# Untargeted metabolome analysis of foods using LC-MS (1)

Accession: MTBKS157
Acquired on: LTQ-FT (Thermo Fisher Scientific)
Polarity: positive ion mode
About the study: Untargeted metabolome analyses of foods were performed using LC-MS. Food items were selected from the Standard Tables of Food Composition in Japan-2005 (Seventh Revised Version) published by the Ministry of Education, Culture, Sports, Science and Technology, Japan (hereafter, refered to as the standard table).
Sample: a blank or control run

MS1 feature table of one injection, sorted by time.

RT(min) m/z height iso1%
78.45 297.242 5.1e3 -
78.53 524.321 4.0e3 30
78.53 344.269 2.4e3 -
78.56 789.122 5.4e3 -
78.56 394.567 3.7e3 -
78.56 283.263 2.3e3 -
78.59 920.637 3.0e3 -
78.59 422.256 3.0e3 -
78.59 345.281 2.7e3 -
78.63 360.274 3.6e3 -
78.63 458.278 2.7e3 -
78.67 552.399 4.4e3 -
78.67 424.925 3.5e3 -
78.67 357.245 2.8e3 36
78.70 332.279 2.7e3 -
78.74 394.560 3.4e3 -
78.74 283.263 2.5e3 -
78.77 552.380 4.0e3 -
78.77 1380.908 3.4e3 -
78.77 460.319 2.7e3 -
78.77 481.132 2.3e3 -
78.81 789.105 4.8e3 -
78.81 424.911 3.2e3 -
78.85 920.618 2.3e3 -
78.85 269.211 2.3e3 -
78.88 297.242 4.7e3 -
78.88 422.293 2.6e3 -
78.92 378.285 4.6e3 -
78.92 700.426 2.4e3 -
78.96 355.230 3.6e3 -
78.96 392.287 2.9e3 -
78.99 373.240 5.7e3 -
78.99 458.278 3.3e3 -
79.03 789.135 4.8e3 -
79.03 460.335 2.6e3 -
79.03 1121.997 2.5e3 -
79.03 283.263 2.4e3 -
79.06 394.576 3.4e3 -
79.06 552.419 3.3e3 -
79.10 552.390 5.0e3 -
79.10 424.918 4.4e3 -
79.10 413.233 2.8e3 -
79.10 1104.758 2.6e3 -
79.14 613.799 5.0e3 -
79.14 789.164 4.3e3 -
79.14 344.269 3.2e3 -
79.14 355.230 2.8e3 -
79.14 424.940 2.7e3 -
79.21 552.403 4.4e3 -
79.21 424.932 4.0e3 -
79.21 394.580 3.7e3 -
79.24 394.565 3.2e3 -
79.24 269.211 2.6e3 -
79.24 365.272 2.4e3 -
79.28 249.206 3.4e3 -
79.28 357.245 2.4e3 -
79.28 481.132 2.3e3 -
79.35 552.382 3.7e3 -
79.35 271.209 2.8e3 -
79.35 313.237 2.5e3 -
79.39 613.753 4.6e3 -
79.39 377.291 2.3e3 -
79.43 413.232 2.8e3 -
79.49 311.221 5.9e3 24
79.49 613.779 4.8e3 -
79.49 789.146 4.6e3 -
79.53 332.279 3.1e3 -
79.53 283.263 2.6e3 -
79.56 394.567 3.4e3 -
79.60 458.278 2.8e3 -
79.60 198.185 2.3e3 -
79.64 424.920 3.3e3 -
79.64 502.178 2.5e3 -
79.67 613.787 5.9e3 -
79.67 552.410 4.0e3 -
79.67 613.803 3.9e3 -
79.67 424.930 3.0e3 -
79.67 394.583 2.6e3 -
79.67 520.461 2.3e3 50
79.71 297.242 5.4e3 -
79.71 271.209 2.9e3 -
79.74 789.134 5.4e3 -
79.74 394.572 3.4e3 -
79.74 422.256 2.6e3 -
79.77 283.263 2.3e3 -
79.81 271.209 3.8e3 -
79.81 345.282 2.3e3 -
79.85 249.206 3.6e3 -
79.85 355.229 3.3e3 -
79.88 552.381 3.8e3 -
79.88 392.287 2.8e3 -
79.88 369.224 2.4e3 -
79.92 690.473 5.8e3 -
79.92 613.757 5.3e3 -
79.92 460.322 2.3e3 -
79.95 269.211 2.4e3 -
80.02 424.907 2.6e3 -
80.02 332.279 2.5e3 -
80.06 392.287 3.5e3 -
80.06 1104.755 2.8e3 -
